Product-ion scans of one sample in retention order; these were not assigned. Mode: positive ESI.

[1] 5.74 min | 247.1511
[84.9292,8%]
[99.9612,9%]
[123.0534,8%]
[124.0619,100%]
[125.0660,13%]
[130.8654,8%]
[141.9814,12%]
[148.0677,9%]
[155.9526,8%]
[158.9937,8%]
[159.9765,8%]
[165.0932,21%]
[171.9099,10%]
[186.8157,8%]
[207.1215,8%]
[213.1140,9%]
[214.9437,9%]
[237.1025,10%]

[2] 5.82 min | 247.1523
[89.0129,4%]
[107.0222,7%]
[110.9491,5%]
[124.0625,100%]
[125.0643,6%]
[146.8925,6%]
[148.0652,10%]
[157.9630,5%]
[166.0930,5%]
[166.9563,4%]
[178.9417,5%]
[202.1974,4%]
[203.0576,6%]
[203.1219,6%]
[206.1181,5%]
[221.1344,11%]
[230.1367,5%]
[247.1539,20%]

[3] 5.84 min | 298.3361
[95.0170,8%]
[124.0636,8%]
[131.0098,13%]
[140.8927,10%]
[141.0158,15%]
[158.9075,13%]
[167.0844,9%]
[186.1975,16%]
[214.9129,20%]
[232.8411,8%]
[232.9150,12%]
[236.9375,9%]
[239.1360,11%]
[251.9220,8%]
[279.2204,8%]
[283.2620,8%]
[291.0769,11%]
[298.3363,100%]

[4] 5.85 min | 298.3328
[124.0640,100%]
[125.0706,74%]
[127.0890,67%]
[153.9803,61%]
[155.1007,65%]
[162.8996,68%]
[186.2009,84%]
[188.8885,93%]
[218.9007,68%]
[232.9144,79%]
[250.9229,58%]
[266.9897,63%]
[274.9012,70%]
[282.2643,79%]
[288.2032,81%]
[292.8272,81%]
[295.1800,68%]
[296.2768,56%]

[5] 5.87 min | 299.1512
[80.9163,63%]
[83.0569,100%]
[85.0335,71%]
[138.9814,31%]
[172.8374,43%]
[191.8591,30%]
[192.0529,27%]
[213.8880,49%]
[216.9034,34%]
[227.0782,33%]
[255.2718,44%]
[258.8442,29%]
[258.8768,46%]
[279.0815,34%]
[282.2715,43%]
[288.9726,43%]
[297.1023,53%]
[299.1502,79%]

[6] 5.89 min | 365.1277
[149.0258,8%]
[150.0746,8%]
[199.0977,12%]
[202.7990,10%]
[214.9039,8%]
[218.8769,8%]
[254.0549,10%]
[261.1752,7%]
[262.9319,8%]
[286.9213,8%]
[291.1510,9%]
[292.9151,9%]
[300.0299,8%]
[318.9736,8%]
[323.1277,7%]
[324.9268,8%]
[339.7951,9%]
[365.1263,100%]

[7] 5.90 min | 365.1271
[97.0381,8%]
[117.9720,7%]
[123.0169,8%]
[123.0557,8%]
[192.8921,7%]
[212.9974,7%]
[239.9190,8%]
[268.0568,7%]
[279.0877,9%]
[282.0732,8%]
[296.0468,8%]
[317.9159,7%]
[334.4121,8%]
[336.8589,9%]
[340.9096,18%]
[347.8379,12%]
[348.2498,8%]
[365.1281,100%]

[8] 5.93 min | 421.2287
[130.9829,12%]
[140.9966,13%]
[146.9624,22%]
[169.0631,14%]
[179.9501,11%]
[209.0574,13%]
[222.9096,20%]
[222.9427,13%]
[230.9675,14%]
[267.9572,12%]
[306.1368,13%]
[311.9796,12%]
[321.1322,21%]
[356.9357,12%]
[371.9384,14%]
[375.0278,13%]
[416.8402,12%]
[421.2242,100%]

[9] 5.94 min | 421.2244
[107.0237,8%]
[114.9006,6%]
[146.9587,14%]
[179.0098,6%]
[196.0477,6%]
[208.8454,6%]
[215.0884,6%]
[217.0576,7%]
[222.9306,6%]
[255.9786,6%]
[259.8050,7%]
[261.9788,6%]
[295.1809,7%]
[321.1265,10%]
[345.7903,6%]
[378.9828,12%]
[397.9338,6%]
[421.2292,100%]

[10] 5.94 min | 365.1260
[90.9450,11%]
[111.0531,12%]
[183.9598,19%]
[188.8960,12%]
[191.8851,11%]
[199.9884,12%]
[223.0057,12%]
[233.0601,10%]
[243.1019,14%]
[263.1825,9%]
[276.9896,11%]
[282.8202,10%]
[294.3582,12%]
[307.9620,10%]
[322.9466,11%]
[348.8959,12%]
[363.2468,11%]
[365.1302,100%]

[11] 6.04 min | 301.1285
[140.9598,59%]
[150.9884,52%]
[154.8549,69%]
[165.9655,55%]
[170.0872,52%]
[188.8980,67%]
[207.9487,57%]
[213.0936,60%]
[220.8429,69%]
[220.8809,78%]
[229.8085,55%]
[238.8598,100%]
[242.9207,59%]
[260.9051,45%]
[263.2185,64%]
[265.9771,78%]
[266.9299,91%]
[290.8238,50%]

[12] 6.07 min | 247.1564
[124.0621,100%]
[125.0649,14%]
[126.0043,6%]
[144.0201,5%]
[149.0670,6%]
[165.0876,6%]
[167.9673,4%]
[176.0943,6%]
[194.1167,6%]
[203.1196,9%]
[206.1232,7%]
[212.1248,7%]
[213.1039,6%]
[226.1216,5%]
[232.1315,4%]
[233.9414,5%]
[236.9475,9%]
[240.9013,10%]

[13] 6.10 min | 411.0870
[96.9999,6%]
[206.8858,6%]
[220.9059,5%]
[235.0810,5%]
[246.9884,5%]
[277.8222,6%]
[300.3180,6%]
[307.9224,5%]
[337.2954,5%]
[350.8247,8%]
[352.8187,5%]
[363.8938,5%]
[367.7760,5%]
[373.9472,5%]
[388.9776,5%]
[400.4703,5%]
[409.2195,6%]
[411.0893,100%]

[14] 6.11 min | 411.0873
[188.9435,3%]
[201.0733,3%]
[215.1288,3%]
[269.0079,3%]
[292.9033,3%]
[293.8204,3%]
[294.2033,4%]
[310.7688,3%]
[312.2742,3%]
[335.1637,3%]
[337.0625,3%]
[345.2458,3%]
[359.1964,3%]
[367.1002,3%]
[378.0171,3%]
[383.1632,4%]
[386.2445,3%]
[411.0884,100%]

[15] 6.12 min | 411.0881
[81.9951,4%]
[202.8539,4%]
[202.9574,4%]
[220.8450,4%]
[226.8460,5%]
[250.9122,4%]
[272.0175,4%]
[277.1651,4%]
[291.1856,7%]
[315.1658,6%]
[319.9829,4%]
[330.7679,4%]
[349.8764,4%]
[352.1729,4%]
[355.8047,4%]
[388.8936,4%]
[408.2206,4%]
[411.0904,100%]

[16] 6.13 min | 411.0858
[138.9845,8%]
[175.1190,6%]
[186.9036,8%]
[187.1249,7%]
[195.8599,6%]
[205.1438,6%]
[280.0894,7%]
[294.8895,8%]
[314.2717,11%]
[350.3794,10%]
[371.2322,8%]
[377.6965,7%]
[377.9691,6%]
[388.9991,8%]
[407.2340,7%]
[409.1233,6%]
[409.2515,15%]
[411.0863,100%]

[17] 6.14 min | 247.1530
[84.9277,10%]
[97.0711,6%]
[117.9737,5%]
[124.0616,100%]
[125.0679,9%]
[134.9899,5%]
[147.0553,7%]
[154.0675,9%]
[176.9904,6%]
[184.1015,6%]
[188.9548,6%]
[189.0988,11%]
[203.1247,7%]
[206.1226,14%]
[209.0662,5%]
[221.1386,13%]
[229.0624,7%]
[247.1519,17%]

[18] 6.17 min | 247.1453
[80.9170,4%]
[100.9484,7%]
[124.0609,100%]
[125.0630,6%]
[133.0136,5%]
[148.0631,6%]
[165.0477,6%]
[184.0721,5%]
[184.9278,8%]
[186.1088,6%]
[188.1255,6%]
[203.0257,5%]
[203.1096,11%]
[206.1222,4%]
[206.9174,4%]
[212.1274,13%]
[221.1356,7%]
[228.2132,7%]

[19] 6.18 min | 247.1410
[124.0606,100%]
[125.0651,8%]
[127.0003,7%]
[148.0640,22%]
[149.0694,6%]
[165.0934,7%]
[175.0942,7%]
[176.1058,8%]
[185.1102,14%]
[188.8050,6%]
[189.0482,7%]
[189.0917,6%]
[203.1240,8%]
[204.0555,11%]
[206.8914,5%]
[221.1321,18%]
[224.8761,6%]
[230.8627,5%]

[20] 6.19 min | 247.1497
[84.9282,9%]
[124.0615,100%]
[125.0663,10%]
[148.0630,7%]
[149.0721,11%]
[163.9420,6%]
[164.0933,8%]
[166.9192,6%]
[192.8478,4%]
[201.1454,9%]
[207.1212,6%]
[212.2414,6%]
[218.9161,9%]
[221.1338,10%]
[225.9696,11%]
[228.2115,7%]

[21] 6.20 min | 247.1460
[84.9299,7%]
[86.0661,6%]
[116.9619,5%]
[124.0619,100%]
[125.0654,12%]
[138.9225,5%]
[148.0625,12%]
[162.0880,7%]
[164.8467,5%]
[165.0915,8%]
[166.9548,6%]
[177.1484,5%]
[184.8672,8%]
[190.9942,5%]
[193.9256,8%]
[202.0435,6%]
[206.9141,5%]
[233.9019,5%]

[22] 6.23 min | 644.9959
[80.9156,65%]
[167.0078,71%]
[178.9464,71%]
[189.8800,81%]
[234.8250,71%]
[253.9461,100%]
[282.8150,71%]
[343.0547,60%]
[440.8069,71%]
[482.2255,79%]
[484.8052,77%]
[500.4700,65%]
[540.9662,79%]
[546.4503,73%]
[581.4566,81%]
[584.7231,63%]
[627.2326,65%]
[643.0709,67%]

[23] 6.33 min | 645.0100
[111.0546,77%]
[133.9647,96%]
[142.9298,100%]
[224.0807,69%]
[279.0852,73%]
[314.8536,73%]
[330.9079,69%]
[331.1731,67%]
[344.0118,96%]
[358.7022,65%]
[397.0910,71%]
[437.8283,83%]
[450.9212,77%]
[471.0338,75%]
[499.4559,81%]
[602.6837,83%]
[602.9817,67%]
[642.3067,65%]

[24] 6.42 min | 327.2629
[76.9752,19%]
[99.9612,10%]
[144.9780,12%]
[168.8884,8%]
[175.1387,11%]
[182.8786,9%]
[209.0683,15%]
[251.0465,12%]
[253.1299,8%]
[253.9487,8%]
[267.0445,11%]
[268.8941,12%]
[282.9026,10%]
[285.2690,16%]
[293.1489,8%]
[307.9183,15%]
[325.3135,10%]
[327.2603,100%]

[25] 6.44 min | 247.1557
[124.0622,100%]
[125.0634,6%]
[148.0647,9%]
[149.9195,5%]
[156.9238,7%]
[161.0716,5%]
[176.1059,5%]
[180.1220,5%]
[184.1858,5%]
[189.1025,7%]
[192.9736,4%]
[203.1248,7%]
[206.1257,9%]
[212.1289,14%]
[217.0846,7%]
[221.1346,13%]
[226.0876,6%]
[247.1538,26%]

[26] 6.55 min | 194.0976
[90.0166,12%]
[108.0609,12%]
[111.0521,10%]
[133.9449,11%]
[134.9182,8%]
[135.0207,21%]
[135.9391,7%]
[150.9668,9%]
[151.9160,9%]
[152.9963,14%]
[154.9426,7%]
[158.0547,15%]
[168.8405,8%]
[169.9322,11%]
[186.9007,13%]
[188.9812,11%]
[190.9814,7%]
[194.1010,100%]

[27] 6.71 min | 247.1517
[84.9305,3%]
[106.9820,3%]
[109.0358,2%]
[124.0620,100%]
[125.0651,12%]
[136.9042,2%]
[148.0682,5%]
[150.8713,3%]
[165.0960,5%]
[176.9649,3%]
[186.1123,5%]
[189.0974,9%]
[193.9690,2%]
[203.1222,10%]
[213.7590,3%]
[221.1352,3%]
[224.9556,3%]
[247.1545,21%]

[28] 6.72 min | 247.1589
[107.0322,3%]
[124.0613,100%]
[125.0606,8%]
[142.0300,3%]
[148.0627,5%]
[165.0956,6%]
[176.8882,3%]
[178.0322,3%]
[189.9920,3%]
[190.9348,3%]
[203.1232,8%]
[212.1273,18%]
[213.8578,3%]
[221.1339,7%]
[225.1026,6%]
[229.0451,3%]
[235.9295,3%]
[241.9132,3%]

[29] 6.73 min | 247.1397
[100.9449,3%]
[120.9695,3%]
[124.0623,100%]
[125.0621,11%]
[126.0706,3%]
[150.8218,3%]
[155.9502,3%]
[165.0064,4%]
[166.0940,3%]
[176.9879,3%]
[189.0932,6%]
[194.1149,5%]
[203.1220,13%]
[206.1229,6%]
[212.1296,11%]
[221.1339,7%]
[222.8906,3%]
[241.0818,3%]

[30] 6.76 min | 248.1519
[83.0286,6%]
[103.9415,3%]
[112.9623,3%]
[124.0619,100%]
[125.0661,10%]
[165.0954,11%]
[170.0415,4%]
[172.0527,5%]
[176.1018,4%]
[178.9708,3%]
[187.0966,4%]
[189.0970,3%]
[206.1315,7%]
[212.1306,3%]
[221.0583,4%]
[224.1242,4%]
[229.0699,4%]
[238.9340,3%]

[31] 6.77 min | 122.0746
[89.9804,1%]
[99.9263,3%]
[106.1281,1%]
[113.9371,13%]
[115.9228,2%]
[122.0718,100%]

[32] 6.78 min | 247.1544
[100.9438,4%]
[107.0336,9%]
[124.0628,100%]
[124.1619,4%]
[125.0659,8%]
[125.9648,4%]
[163.0757,6%]
[165.0942,4%]
[176.9427,5%]
[178.8722,6%]
[180.1005,4%]
[188.8202,6%]
[189.0962,4%]
[206.1229,10%]
[206.8127,3%]
[207.1244,4%]
[212.1257,22%]
[247.1557,19%]

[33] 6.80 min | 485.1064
[109.0765,8%]
[113.0336,5%]
[166.0506,6%]
[317.9349,5%]
[324.8910,7%]
[369.2769,6%]
[391.7478,6%]
[405.0364,6%]
[409.2115,7%]
[416.1105,6%]
[425.2047,8%]
[433.4501,6%]
[436.6517,8%]
[440.9126,5%]
[465.2498,6%]
[471.0054,6%]
[483.2175,9%]
[485.1096,100%]

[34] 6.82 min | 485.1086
[80.9179,1%]
[82.9137,1%]
[123.0893,1%]
[137.0363,2%]
[196.8763,1%]
[208.0767,1%]
[218.9142,1%]
[225.0392,1%]
[261.0273,2%]
[275.8879,2%]
[281.1031,1%]
[337.6654,1%]
[396.1258,1%]
[401.8685,2%]
[404.4016,1%]
[413.6716,2%]
[483.2899,2%]
[485.1095,100%]

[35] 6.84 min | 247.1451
[90.9505,3%]
[96.8931,3%]
[121.0775,4%]
[124.0620,100%]
[125.0643,6%]
[125.9941,3%]
[126.0637,2%]
[129.0311,4%]
[148.0615,9%]
[177.0940,3%]
[188.0987,4%]
[189.0943,7%]
[194.1156,8%]
[203.1208,13%]
[204.8672,5%]
[212.1264,6%]
[224.8813,3%]
[226.0863,3%]

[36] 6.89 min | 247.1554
[100.9471,5%]
[105.9804,6%]
[123.0616,6%]
[124.0617,100%]
[125.0658,15%]
[148.0663,8%]
[164.0819,5%]
[167.0193,6%]
[174.9789,5%]
[180.2106,6%]
[181.9593,5%]
[194.1196,4%]
[203.1184,11%]
[206.1274,5%]
[207.1135,5%]
[212.1322,10%]
[221.1356,9%]
[223.9459,6%]

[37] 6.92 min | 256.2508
[80.9206,9%]
[95.0548,7%]
[97.0817,8%]
[101.0355,6%]
[131.0614,6%]
[138.8804,7%]
[140.0074,7%]
[141.0684,6%]
[166.9554,6%]
[174.9184,7%]
[175.9832,8%]
[181.9572,8%]
[183.0806,7%]
[195.1140,8%]
[199.0067,18%]
[214.1016,6%]
[237.2064,10%]
[256.2489,100%]

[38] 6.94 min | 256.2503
[81.0397,3%]
[85.0367,4%]
[85.0724,9%]
[109.0742,10%]
[115.9267,4%]
[142.1395,3%]
[142.8790,3%]
[143.0126,4%]
[170.1340,3%]
[173.0016,3%]
[179.0685,3%]
[202.1092,4%]
[208.9281,3%]
[212.1168,4%]
[219.1964,4%]
[234.9473,3%]
[237.1015,3%]
[256.2474,100%]

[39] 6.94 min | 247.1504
[90.9454,3%]
[100.9437,6%]
[124.0610,100%]
[125.0649,11%]
[148.0634,6%]
[155.0756,4%]
[158.9102,3%]
[163.9080,4%]
[165.0918,5%]
[179.9996,4%]
[185.1092,4%]
[194.1156,8%]
[203.1208,4%]
[204.1619,6%]
[212.1281,12%]
[221.1353,11%]
[230.1245,4%]
[247.1541,4%]

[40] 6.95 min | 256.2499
[95.0592,7%]
[103.0043,9%]
[111.0554,12%]
[112.9685,10%]
[130.0995,9%]
[135.0586,8%]
[144.1122,8%]
[144.9584,7%]
[153.0371,9%]
[172.8473,8%]
[178.8664,7%]
[197.0235,7%]
[197.1320,7%]
[202.0025,5%]
[210.0932,7%]
[228.9323,6%]
[233.0320,6%]
[256.2520,100%]

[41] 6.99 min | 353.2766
[80.9140,13%]
[85.0145,12%]
[99.0366,12%]
[128.0894,16%]
[151.0514,11%]
[191.9100,15%]
[211.0858,17%]
[226.9503,16%]
[279.0267,14%]
[291.1900,17%]
[295.2665,18%]
[298.9997,14%]
[313.2931,31%]
[331.2928,100%]
[332.2962,29%]
[333.1490,12%]
[337.1274,12%]
[351.2415,16%]

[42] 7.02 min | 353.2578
[76.9758,13%]
[81.0382,24%]
[83.0561,13%]
[113.0519,21%]
[129.0504,14%]
[161.0410,12%]
[195.0839,12%]
[269.8623,13%]
[301.8659,13%]
[313.2874,33%]
[314.2852,27%]
[331.2963,54%]
[338.3273,12%]
[339.0811,12%]
[351.0901,14%]
[351.1666,15%]
[351.6564,13%]
[353.2576,100%]

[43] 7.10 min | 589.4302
[80.9159,8%]
[115.9396,9%]
[117.9698,8%]
[133.0729,11%]
[138.0766,11%]
[145.0305,8%]
[169.0248,9%]
[169.0644,8%]
[196.8585,9%]
[241.9815,11%]
[258.2131,7%]
[260.9405,10%]
[368.7112,7%]
[439.1311,7%]
[441.3280,9%]
[472.2592,7%]
[557.2419,7%]
[589.4294,100%]

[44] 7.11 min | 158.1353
[76.8962,5%]
[97.9677,12%]
[102.0672,15%]
[115.9311,7%]
[128.9225,11%]
[158.1337,100%]

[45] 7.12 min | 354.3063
[74.9925,14%]
[80.9171,8%]
[82.9141,9%]
[94.9861,8%]
[111.0297,11%]
[113.0516,14%]
[123.0886,8%]
[158.9250,10%]
[198.0133,9%]
[203.1484,9%]
[216.9074,9%]
[246.8713,9%]
[263.0490,9%]
[295.2679,21%]
[313.2837,59%]
[314.2884,9%]
[331.2971,100%]
[354.3105,21%]

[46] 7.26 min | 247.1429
[90.9385,4%]
[124.0168,3%]
[124.0626,100%]
[125.0681,5%]
[148.0652,3%]
[163.0743,3%]
[164.0862,3%]
[165.0923,4%]
[166.9591,3%]
[177.0871,4%]
[183.0337,3%]
[185.1121,4%]
[189.0952,4%]
[194.1135,3%]
[203.1224,4%]
[207.9656,4%]
[212.1264,12%]
[221.1361,4%]

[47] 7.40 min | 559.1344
[82.9201,16%]
[122.9087,11%]
[134.0752,11%]
[139.0542,10%]
[193.1733,10%]
[195.0844,10%]
[256.9682,10%]
[299.0816,10%]
[352.8920,13%]
[367.1769,13%]
[418.1829,10%]
[473.2481,15%]
[525.2079,13%]
[525.5293,11%]
[541.4888,11%]
[556.5372,10%]
[557.4282,10%]
[559.1277,100%]

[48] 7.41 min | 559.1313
[80.9170,12%]
[123.0152,8%]
[177.0837,6%]
[205.9855,6%]
[222.1265,6%]
[239.8377,7%]
[251.1317,7%]
[302.7897,7%]
[314.7646,9%]
[349.8377,7%]
[373.1032,8%]
[378.9465,8%]
[387.2538,10%]
[426.0895,8%]
[473.4284,7%]
[516.9044,7%]
[540.8572,7%]
[559.1318,100%]

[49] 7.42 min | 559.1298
[115.9315,3%]
[123.0150,2%]
[217.0361,4%]
[222.1539,3%]
[251.8844,3%]
[255.1079,3%]
[265.7938,2%]
[295.1854,3%]
[301.2054,6%]
[303.0413,3%]
[368.9311,4%]
[371.0889,3%]
[454.8244,3%]
[460.8996,3%]
[543.3508,3%]
[555.1816,5%]
[557.0264,3%]
[559.1302,100%]

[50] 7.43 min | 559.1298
[181.0669,1%]
[191.0078,1%]
[202.1320,1%]
[210.9447,1%]
[221.8655,1%]
[223.0480,2%]
[235.0818,1%]
[253.1313,1%]
[266.9971,2%]
[275.1179,1%]
[301.2016,2%]
[357.0587,1%]
[373.0832,2%]
[374.2111,1%]
[375.0916,1%]
[502.3181,1%]
[557.2914,2%]
[559.1295,100%]

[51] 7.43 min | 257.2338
[75.0155,6%]
[80.9176,6%]
[82.9163,17%]
[85.0723,24%]
[89.0305,7%]
[97.0702,9%]
[100.0479,5%]
[111.0563,8%]
[126.0218,6%]
[138.8813,6%]
[150.0782,7%]
[164.0418,6%]
[179.1618,6%]
[195.1609,6%]
[241.1052,6%]
[241.1385,7%]
[243.1086,5%]
[257.2357,100%]

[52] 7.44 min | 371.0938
[80.9144,9%]
[125.0323,9%]
[132.9905,14%]
[145.0055,8%]
[223.0416,9%]
[250.9583,14%]
[266.9884,43%]
[267.9880,12%]
[278.9594,17%]
[283.0144,9%]
[285.0000,33%]
[285.9975,24%]
[295.1735,9%]
[299.0517,25%]
[355.0603,100%]
[356.0624,36%]
[369.1807,34%]
[371.0909,9%]

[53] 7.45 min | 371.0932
[82.9134,13%]
[85.0718,11%]
[138.9837,14%]
[149.0254,12%]
[164.0927,12%]
[167.0565,14%]
[167.0935,17%]
[248.9802,13%]
[266.9779,25%]
[267.9848,17%]
[283.0256,12%]
[284.9998,38%]
[312.9745,12%]
[313.1869,11%]
[355.0617,100%]
[356.0683,17%]
[369.1748,23%]
[371.0929,24%]

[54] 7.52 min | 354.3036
[76.9761,21%]
[97.0380,18%]
[101.0140,16%]
[129.0462,16%]
[147.0601,10%]
[197.0997,14%]
[215.1222,11%]
[237.1285,10%]
[240.1115,11%]
[244.9664,11%]
[279.1724,10%]
[295.2427,10%]
[312.2954,10%]
[313.2802,21%]
[323.1622,11%]
[326.7928,12%]
[331.2918,100%]
[332.2946,34%]

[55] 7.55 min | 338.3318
[80.9161,8%]
[82.9148,7%]
[83.0556,8%]
[95.0567,9%]
[100.0459,8%]
[123.0176,14%]
[128.0828,8%]
[142.1030,14%]
[163.1370,9%]
[164.9166,12%]
[237.2010,10%]
[244.8230,8%]
[247.0895,9%]
[259.0983,9%]
[268.2522,7%]
[280.2506,7%]
[303.2994,12%]
[338.3328,100%]

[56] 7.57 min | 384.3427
[86.0290,6%]
[97.0362,7%]
[108.0667,6%]
[110.0665,6%]
[114.0672,13%]
[123.0922,7%]
[125.0102,6%]
[139.0930,7%]
[179.1218,6%]
[254.2361,8%]
[261.0490,6%]
[311.1376,7%]
[321.3069,19%]
[329.2732,7%]
[338.3321,100%]
[339.3326,21%]
[340.3371,8%]
[382.3280,6%]

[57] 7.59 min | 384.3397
[81.0388,5%]
[95.0556,4%]
[126.0738,4%]
[128.0809,8%]
[149.1080,8%]
[154.1091,5%]
[163.0540,6%]
[181.0742,5%]
[184.8689,6%]
[208.8703,4%]
[209.0631,8%]
[240.2245,7%]
[303.2924,7%]
[321.3058,17%]
[322.0877,6%]
[338.3340,100%]
[339.3398,35%]
[344.0160,5%]

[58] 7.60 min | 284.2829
[82.9152,8%]
[86.0294,10%]
[88.0444,7%]
[90.9455,10%]
[97.0711,5%]
[117.0890,7%]
[120.9170,5%]
[127.0395,5%]
[149.0727,11%]
[154.1164,5%]
[161.9937,5%]
[179.1647,5%]
[223.1881,6%]
[242.8324,6%]
[242.8662,7%]
[261.9743,6%]
[265.2392,5%]
[284.2828,100%]

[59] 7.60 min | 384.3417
[83.0547,9%]
[93.0425,9%]
[97.0725,22%]
[98.9569,9%]
[111.0939,9%]
[114.0629,12%]
[128.0808,19%]
[164.0608,9%]
[168.1003,10%]
[178.0800,9%]
[212.1857,9%]
[282.2741,9%]
[303.2861,13%]
[321.3059,33%]
[338.3297,100%]
[339.3373,42%]
[340.3482,10%]
[351.1435,13%]

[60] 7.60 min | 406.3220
[85.0706,11%]
[86.0004,13%]
[148.0408,14%]
[149.0298,10%]
[162.8845,11%]
[179.0111,11%]
[207.8987,11%]
[218.9723,13%]
[222.0980,11%]
[235.1215,14%]
[238.0982,12%]
[247.1593,10%]
[308.1410,12%]
[320.8831,11%]
[342.0845,12%]
[360.3164,16%]
[361.3217,11%]
[406.3229,100%]

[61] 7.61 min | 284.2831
[80.9145,5%]
[85.0694,10%]
[94.9164,4%]
[102.0610,6%]
[103.0662,5%]
[107.0582,4%]
[116.9663,5%]
[124.0554,4%]
[137.0289,6%]
[183.0803,6%]
[186.1693,4%]
[188.9969,5%]
[197.0698,6%]
[209.0661,10%]
[232.8511,4%]
[247.2284,5%]
[261.0361,4%]
[284.2800,100%]

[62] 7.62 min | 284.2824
[80.9173,12%]
[81.0404,8%]
[90.9499,7%]
[101.0313,10%]
[107.0321,10%]
[133.0612,10%]
[136.9786,10%]
[165.1077,8%]
[167.0495,7%]
[169.1043,7%]
[192.8210,7%]
[209.0572,8%]
[209.1059,10%]
[228.8464,8%]
[229.1131,7%]
[260.1105,9%]
[265.2411,7%]
[284.2829,100%]

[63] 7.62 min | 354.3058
[90.9461,9%]
[93.0076,12%]
[99.0904,18%]
[111.0360,14%]
[113.0503,39%]
[131.0650,18%]
[147.0617,18%]
[148.0613,11%]
[180.0902,9%]
[184.8732,10%]
[187.0939,10%]
[224.9261,10%]
[281.0796,10%]
[313.1650,13%]
[313.2815,15%]
[314.2875,25%]
[331.2920,100%]
[332.2978,13%]

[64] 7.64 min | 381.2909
[80.9167,21%]
[96.0622,12%]
[128.0372,11%]
[135.0905,10%]
[152.1324,12%]
[159.0152,9%]
[191.9893,22%]
[205.0267,12%]
[223.1069,13%]
[247.1152,12%]
[251.1088,15%]
[267.1087,19%]
[319.0828,11%]
[323.1515,10%]
[338.3375,16%]
[341.0847,10%]
[379.2153,11%]
[381.2949,100%]

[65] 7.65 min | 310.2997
[81.0376,16%]
[95.8715,10%]
[123.0884,11%]
[141.1059,13%]
[149.1076,19%]
[163.0528,12%]
[167.8401,12%]
[183.0793,12%]
[197.0413,19%]
[212.1900,13%]
[215.1615,12%]
[218.8630,12%]
[224.0451,12%]
[235.1589,12%]
[249.1373,13%]
[275.2730,13%]
[291.2691,11%]
[310.2988,100%]

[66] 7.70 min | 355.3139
[76.9733,21%]
[80.9163,12%]
[86.9945,13%]
[101.0154,11%]
[113.0543,30%]
[131.0626,11%]
[169.1175,12%]
[217.1078,13%]
[294.9693,14%]
[295.1538,22%]
[313.2814,68%]
[331.2929,100%]
[332.2953,33%]
[333.2964,20%]
[333.3223,12%]
[334.3099,13%]
[353.1849,19%]
[353.2711,17%]

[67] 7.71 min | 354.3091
[76.9763,12%]
[77.9751,12%]
[80.9153,11%]
[115.0294,13%]
[117.0460,15%]
[124.0517,11%]
[131.0614,29%]
[145.0804,12%]
[230.1231,22%]
[248.2836,10%]
[273.1335,11%]
[290.8109,15%]
[301.0356,12%]
[313.2845,39%]
[319.2889,10%]
[331.2918,100%]
[333.2867,11%]
[354.3108,42%]

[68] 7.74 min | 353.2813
[89.0122,10%]
[95.0561,10%]
[97.0746,15%]
[108.0284,10%]
[111.0530,10%]
[113.0529,17%]
[199.0454,11%]
[226.9372,21%]
[235.0421,12%]
[237.0914,12%]
[295.2702,16%]
[296.3066,18%]
[298.0302,11%]
[313.2836,58%]
[314.2888,12%]
[331.2935,100%]
[332.2885,11%]
[351.1744,12%]

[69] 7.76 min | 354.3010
[80.9166,16%]
[83.0557,22%]
[90.9531,17%]
[97.0717,11%]
[101.0126,19%]
[115.0478,10%]
[117.0447,10%]
[127.0718,16%]
[147.0615,11%]
[242.9845,10%]
[247.1951,11%]
[313.2816,20%]
[314.2878,28%]
[320.9514,11%]
[331.2928,100%]
[332.2934,30%]
[333.3022,14%]
[354.3054,46%]

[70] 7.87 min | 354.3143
[76.9747,10%]
[85.0662,12%]
[117.0494,32%]
[127.0737,22%]
[142.0424,12%]
[147.0577,19%]
[155.1589,10%]
[174.1006,14%]
[231.9427,12%]
[259.1056,12%]
[295.2689,14%]
[311.2641,15%]
[313.2759,19%]
[314.2821,12%]
[331.2915,100%]
[332.2953,17%]
[333.2906,15%]
[354.3092,49%]

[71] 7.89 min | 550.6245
[137.0730,9%]
[141.0163,7%]
[152.0828,7%]
[198.9732,8%]
[213.9130,7%]
[285.0984,9%]
[293.1562,8%]
[347.0944,7%]
[385.1764,8%]
[389.3138,9%]
[407.1814,7%]
[414.1815,9%]
[426.8194,7%]
[476.8998,10%]
[525.1622,7%]
[534.4175,7%]
[548.0372,14%]
[550.6273,100%]

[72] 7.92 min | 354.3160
[74.9945,11%]
[85.0335,11%]
[99.0343,61%]
[101.0144,11%]
[125.1108,10%]
[131.0661,11%]
[139.0591,14%]
[145.0809,10%]
[161.1098,11%]
[182.0667,10%]
[254.8518,11%]
[265.0909,10%]
[280.0826,10%]
[296.2759,11%]
[313.2811,26%]
[314.2868,16%]
[331.2914,100%]
[332.2970,45%]

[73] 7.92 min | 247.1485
[107.9413,4%]
[115.0479,2%]
[124.0618,100%]
[124.0910,4%]
[125.0625,10%]
[147.0526,3%]
[148.0639,9%]
[149.0721,3%]
[165.0902,4%]
[166.0926,3%]
[205.0680,2%]
[206.1167,2%]
[230.1280,4%]
[247.1516,11%]

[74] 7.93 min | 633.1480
[91.0229,8%]
[153.0004,9%]
[169.0821,7%]
[180.0967,7%]
[190.1455,7%]
[193.0677,10%]
[208.0191,11%]
[209.0720,9%]
[255.0990,8%]
[271.1008,10%]
[284.9918,8%]
[359.1432,7%]
[360.0208,7%]
[363.1405,7%]
[593.4379,7%]
[629.3425,7%]
[631.4086,7%]
[633.1537,100%]

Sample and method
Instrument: maXis
Run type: blank
Title: 20200205 FecalKit LCMS Evaluation
